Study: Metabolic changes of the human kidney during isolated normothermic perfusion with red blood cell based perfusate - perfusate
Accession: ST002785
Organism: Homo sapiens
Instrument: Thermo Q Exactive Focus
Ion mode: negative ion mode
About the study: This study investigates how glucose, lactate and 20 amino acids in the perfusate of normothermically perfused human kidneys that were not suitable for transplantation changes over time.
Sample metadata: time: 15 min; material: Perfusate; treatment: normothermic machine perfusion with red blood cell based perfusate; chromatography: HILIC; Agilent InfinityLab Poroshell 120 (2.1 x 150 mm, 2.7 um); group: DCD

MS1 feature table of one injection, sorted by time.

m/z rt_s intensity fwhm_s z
533.089 748 5.7e4 3 -
254.371 748 5.3e4 10 -
302.947 748 1.4e5 9 -
540.924 748 1.2e5 7 -
384.950 748 8.0e4 11 -
142.245 748 6.1e4 6 -
116.035 748 5.1e4 8 -
205.160 748 4.4e4 4 -
681.967 748 4.0e4 1 -
511.108 748 3.8e4 4 -
205.974 748 6.6e4 4 -
503.882 748 5.6e4 3 -
584.888 748 5.0e4 6 -
614.812 749 2.3e5 13 -
480.904 749 2.1e5 11 -
485.003 749 1.5e5 12 -
417.869 749 8.7e4 8 -
502.885 749 6.3e4 7 -
82.003 749 2.0e5 7 -
298.905 749 6.5e4 3 -
222.930 749 5.7e4 5 -
567.006 749 5.5e4 5 -
414.087 749 3.9e4 2 -
128.980 749 3.5e4 2 -
140.981 749 1.4e5 8 -
460.829 749 7.6e4 16 -
250.145 749 6.6e4 3 -
140.970 750 2.0e5 1 -
442.992 750 1.5e5 13 -
87.045 750 6.7e4 5 -
478.841 750 7.5e4 14 -
168.980 750 6.5e4 3 -
244.961 750 4.1e4 3 -
636.793 750 2.6e5 24 -
154.062 750 1.9e5 24 -
159.102 750 1.1e5 10 -
471.009 750 9.3e4 3 -
548.911 750 7.4e4 4 -
117.056 750 6.6e4 5 -
317.976 750 6.3e4 7 -
278.817 750 5.0e4 20 -
260.976 751 1.4e5 22 -
301.927 751 1.4e5 21 -
149.072 751 1.0e5 12 -
508.964 751 8.7e4 13 -
718.794 751 8.0e4 10 -
254.897 751 6.6e4 11 -
438.848 751 2.6e5 22 -
451.889 751 1.7e5 3 -
427.857 751 1.6e5 8 -
141.052 751 1.6e5 14 -
128.005 751 1.4e5 18 -
151.051 751 1.1e5 28 -
197.012 751 1.1e5 26 -
472.067 751 1.0e5 13 -
591.024 751 7.1e4 10 -
644.908 751 6.3e4 11 -
340.989 751 6.0e4 5 -
354.892 751 5.8e4 3 -
516.922 751 5.7e4 3 -
312.879 751 5.1e4 3 -
228.004 751 4.8e4 7 -
272.063 751 4.4e4 5 -
337.236 751 3.9e4 2 -
575.997 751 3.8e4 2 -
282.957 751 1.2e5 9 -
171.027 751 1.0e5 22 -
123.026 751 9.8e4 9 -
670.011 751 9.8e4 7 -
455.013 751 7.2e4 8 -
576.972 751 5.8e4 5 -
140.009 751 5.5e4 4 -
141.904 752 6.4e4 7 -
281.248 752 5.7e4 5 -
80.012 752 1.8e5 30 -
140.981 752 1.5e5 5 -
147.066 752 1.3e5 17 -
766.856 752 8.8e4 11 -
499.872 752 8.7e4 7 -
137.036 752 8.1e4 14 -
140.138 752 6.9e4 3 -
552.035 752 6.8e4 8 -
119.000 752 5.4e4 17 -
97.026 752 4.6e4 9 -
138.999 752 4.5e4 2 -
156.997 752 2.6e5 18 -
362.948 752 1.5e5 16 -
160.935 752 1.2e5 11 -
547.936 752 8.7e4 13 -
142.245 752 8.5e4 9 -
139.804 752 8.1e4 9 -
237.036 752 7.5e4 11 -
505.931 752 7.2e4 10 -
510.873 752 6.1e4 6 -
436.968 752 6.0e4 3 -
186.077 752 5.8e4 5 -
534.066 752 5.6e4 3 -
287.397 752 4.4e4 2 -
96.976 753 1.6e5 7 -
347.904 753 8.7e4 2 -
287.977 753 8.2e4 15 -
248.057 753 6.4e4 6 -
452.064 753 4.2e4 3 -
115.007 753 2.4e5 2 -
383.930 753 1.5e5 14 -
710.936 753 1.1e5 11 -
143.999 753 1.1e5 17 -
330.963 753 1.1e5 20 -
134.973 753 1.0e5 5 -
101.010 753 1.0e5 13 -
393.918 753 9.4e4 8 -
76.970 753 9.2e4 8 -
314.968 753 9.2e4 16 -
503.882 753 8.2e4 8 -
440.898 753 7.9e4 11 -
556.943 753 7.0e4 3 -
113.993 753 5.0e4 3 -
118.969 753 4.7e4 5 -
510.106 753 2.7e5 19 -
100.010 753 2.5e5 31 -
143.991 753 2.4e5 17 -
684.856 753 2.0e5 9 -
95.980 753 1.5e5 10 -
234.976 753 9.4e4 7 -
494.969 753 8.2e4 14 -
624.835 753 7.7e4 4 -
96.977 753 6.9e4 19 -
590.966 753 6.8e4 10 -
354.925 753 6.2e4 3 -
224.165 753 6.0e4 2 -
244.962 753 5.2e4 3 -
744.878 753 4.2e4 3 -
154.947 754 2.1e5 10 -
195.906 754 2.0e5 16 -
568.914 754 1.8e5 10 -
553.011 754 1.7e5 8 -
656.995 754 1.3e5 8 -
118.927 754 1.0e5 8 -
466.909 754 1.0e5 4 -
652.895 754 9.9e4 7 -
522.830 754 9.8e4 14 -
127.996 754 8.5e4 10 -
439.107 754 8.2e4 9 -
633.034 754 7.9e4 12 -
436.927 754 7.6e4 7 -
369.980 754 6.2e4 7 -
396.911 754 5.3e4 12 -
140.982 754 1.9e5 6 -
124.001 754 1.7e5 18 -
423.928 754 1.3e5 4 -
412.966 754 1.2e5 9 -
178.928 754 1.2e5 17 -
173.957 754 1.1e5 12 -
492.890 754 9.2e4 7 -
347.020 754 7.7e4 13 -
239.016 754 7.1e4 3 -
392.937 754 6.1e4 12 -
415.963 754 4.7e4 3 -
116.035 754 4.2e4 7 -
662.874 754 1.8e5 14 -
346.928 754 1.7e5 17 -
570.893 754 1.2e5 10 -
448.949 754 1.0e5 11 -
144.111 754 9.7e4 16 -
286.908 754 9.0e4 13 -
548.911 754 8.2e4 6 -
165.040 754 7.8e4 4 -
418.870 754 7.3e4 20 -
171.986 754 6.6e4 4 -
311.086 754 5.9e4 12 -
706.837 754 5.4e4 8 -
245.015 754 5.4e4 5 -
174.894 755 2.3e5 6 -
488.891 755 1.9e5 15 -
369.084 755 1.6e5 33 -
446.880 755 9.1e4 7 -
192.911 755 8.3e4 15 -
452.080 755 7.4e4 7 -
380.877 755 6.4e4 8 -
592.875 755 6.1e4 2 -
141.975 755 5.8e4 2 -
680.955 755 5.6e4 2 -
500.874 755 5.0e4 4 -
115.007 755 2.5e5 6 -
362.924 755 2.4e5 21 -
183.013 755 1.9e5 20 -
396.971 755 7.2e4 15 -
444.901 755 4.8e4 3 -
602.854 755 2.7e5 14 -
566.027 755 2.2e5 4 -
232.979 755 2.2e5 8 -
516.951 755 1.5e5 12 -
85.029 755 5.7e4 8 -
696.091 755 5.4e4 2 -
337.925 755 5.2e4 4 -
752.012 755 4.8e4 3 -
111.000 755 4.4e4 4 -
82.003 756 1.7e5 5 -
614.090 756 1.2e5 12 -
145.970 756 9.9e4 19 -
434.919 756 8.8e4 6 -
169.011 756 8.6e4 23 -
138.020 756 8.4e4 17 -
542.832 756 8.1e4 15 -
511.108 756 7.2e4 5 -
101.061 756 7.2e4 16 -
418.892 756 6.7e4 8 -
76.978 756 6.3e4 9 -
232.915 756 5.5e4 3 -
451.984 756 4.6e4 2 -
434.949 756 2.2e5 15 -
175.020 756 1.9e5 2 -
248.997 756 1.7e5 16 -
117.004 756 1.5e5 34 -
330.999 756 1.4e5 11 -
429.106 756 2.3e5 32 -
144.024 756 1.8e5 23 -
532.983 756 1.7e5 13 -
373.010 756 1.6e5 12 -
428.022 756 1.6e5 13 -
606.953 756 1.3e5 15 -
384.931 756 1.1e5 5 -
650.916 756 8.8e4 6 -
738.997 756 6.4e4 7 -
111.947 756 3.8e4 3 -
114.934 757 1.5e5 11 -
512.854 757 1.3e5 16 -
330.989 757 1.3e5 7 -
389.030 757 1.3e5 12 -
159.939 757 1.2e5 21 -
407.948 757 1.1e5 10 -
630.913 757 7.7e4 11 -
614.985 757 6.5e4 12 -
658.973 757 5.9e4 4 -
307.002 757 5.2e4 5 -
444.927 757 5.1e4 7 -
534.066 757 4.9e4 3 -
171.139 757 1.3e5 658 -
116.972 757 1.2e5 18 -
658.775 757 8.2e4 18 -
250.145 757 5.5e4 5 -
575.996 757 5.2e4 8 -
624.835 757 7.6e4 5 -
223.108 757 7.5e4 11 -
340.989 757 7.2e4 8 -
389.005 757 7.1e4 15 -
298.906 757 7.0e4 13 -
265.148 757 5.2e4 2 -
206.950 757 3.9e4 4 -
159.078 758 1.3e5 27 -
157.087 758 1.0e5 26 -
222.933 758 6.1e4 2 -
129.092 758 6.0e4 13 -
97.027 758 6.0e4 6 -
74.033 758 5.6e4 7 -
119.069 758 5.6e4 24 -
354.892 758 5.0e4 12 -
163.087 758 1.4e5 16 -
598.953 758 7.4e4 10 -
474.941 758 5.3e4 8 -
168.980 758 8.2e4 4 -
493.993 758 7.4e4 17 -
224.096 758 7.2e4 18 -
311.086 758 6.3e4 9 -
304.939 758 4.5e4 4 -
94.990 758 3.8e4 3 -
248.057 759 7.4e4 17 -
410.888 759 6.8e4 6 -
130.087 759 9.6e4 18 -
302.927 759 9.5e4 21 -
116.072 759 5.4e4 7 -
151.026 759 2.8e5 30 -
193.911 759 6.5e4 11 -
364.961 759 6.1e4 10 -
376.907 759 4.8e4 9 -
274.887 759 4.6e4 3 -
434.920 759 4.2e4 2 -
384.906 760 2.9e5 21 -
248.986 760 2.4e5 28 -
82.003 760 1.7e5 3 -
588.009 760 1.6e5 24 -
141.053 760 1.4e5 4 -
430.098 760 1.2e5 22 -
386.885 760 8.5e4 20 -
354.925 760 7.0e4 13 -
508.963 760 4.3e4 2 -
166.993 760 2.6e5 26 -
362.898 760 8.4e4 17 -
492.890 760 7.6e4 5 -
499.873 760 5.0e4 7 -
247.984 760 2.9e5 20 -
244.962 760 6.9e4 10 -
201.412 760 6.4e4 4 -
188.059 760 5.9e4 9 -
279.064 760 4.8e4 5 -
511.108 761 4.8e4 7 -
143.071 761 4.5e4 4 -
111.020 761 3.8e4 3 -
406.888 761 2.2e5 19 -
439.107 761 5.4e4 11 -
99.033 761 3.3e4 15 -
82.003 762 1.6e5 4 -
205.974 762 9.2e4 16 -
224.165 762 6.4e4 3 -
152.035 762 4.4e4 4 -
137.036 762 6.5e4 12 -
272.922 762 6.2e4 9 -
226.027 762 4.3e4 3 -
254.961 762 4.0e4 2 -
329.030 762 3.5e4 2 -
485.026 762 6.7e4 21 -
408.867 762 6.7e4 10 -
369.980 762 5.0e4 10 -
428.932 762 4.8e4 6 -
598.954 762 3.7e4 2 -
280.921 763 2.7e5 36 -
314.908 763 2.2e5 36 -
364.877 763 1.1e5 5 -
356.918 763 9.6e4 11 -
197.014 763 8.8e4 8 -
119.070 763 5.7e4 17 -
97.026 763 5.0e4 7 -
368.910 763 4.3e4 2 -
162.978 763 6.8e4 9 -
293.176 763 5.7e4 10 -
142.245 763 5.6e4 9 -
88.040 763 5.1e4 5 -
141.974 763 4.9e4 2 -
232.965 763 1.4e5 10 -
310.935 763 1.4e5 18 -
76.979 763 8.9e4 2 -
237.036 763 4.9e4 4 -
364.903 763 4.6e4 12 -
164.978 764 1.5e5 34 -
342.895 764 9.2e4 12 -
452.064 764 7.6e4 13 -
141.904 764 6.1e4 11 -
474.942 764 5.5e4 2 -
221.104 764 3.2e4 2 -
84.991 764 1.2e5 26 -
430.849 764 6.4e4 11 -
293.926 764 5.3e4 4 -
135.045 764 5.3e4 4 -
287.397 764 4.4e4 6 -
544.812 764 4.1e4 4 -
703.949 764 4.0e4 3 -
196.866 764 8.0e4 7 -
274.887 764 5.9e4 5 -
173.958 764 5.7e4 3 -
254.371 764 4.4e4 5 -
201.412 765 6.7e4 12 -
143.071 765 5.3e4 2 -
418.892 765 4.9e4 6 -
506.006 765 1.4e5 35 -
177.983 765 6.9e4 14 -
294.904 765 5.8e4 15 -
428.870 765 3.2e4 4 -
324.884 765 2.1e5 28 -
390.063 765 8.6e4 14 -
194.410 765 6.1e4 6 -
286.916 765 4.3e4 5 -
315.254 765 3.8e4 9 -
141.064 766 1.9e5 2 -
82.003 766 1.2e5 4 -
123.021 766 6.7e4 7 -
281.248 766 4.0e4 6 -
344.319 766 3.6e4 5 -
392.042 766 8.1e4 18 -
241.217 766 6.0e4 23 -
396.971 766 3.8e4 2 -
222.934 766 3.7e4 10 -
312.879 766 3.2e4 8 -
232.915 766 5.6e4 28 -
174.907 766 5.6e4 14 -
140.009 766 4.6e4 8 -
190.955 766 4.1e4 5 -
271.946 766 3.1e4 3 -
174.895 767 2.5e5 7 -
228.932 767 2.1e5 17 -
182.988 767 1.8e5 32 -
248.960 767 1.2e5 19 -
250.145 767 6.7e4 11 -
474.046 767 6.1e4 6 -
296.913 767 4.7e4 8 -
138.999 767 4.4e4 5 -
192.911 767 3.1e4 1 -
141.055 767 6.1e4 4 -
74.033 767 4.2e4 15 -
144.111 767 8.1e4 9 -
227.101 767 4.4e4 4 -
141.904 767 3.8e4 10 -
98.967 768 4.8e4 17 -
336.890 768 6.7e4 15 -
139.080 768 4.3e4 8 -
317.976 768 3.5e4 6 -
156.894 768 5.0e4 4 -
204.913 768 3.8e4 14 -
250.939 768 3.6e4 8 -
136.991 768 3.2e4 5 -
115.007 768 2.6e5 10 -
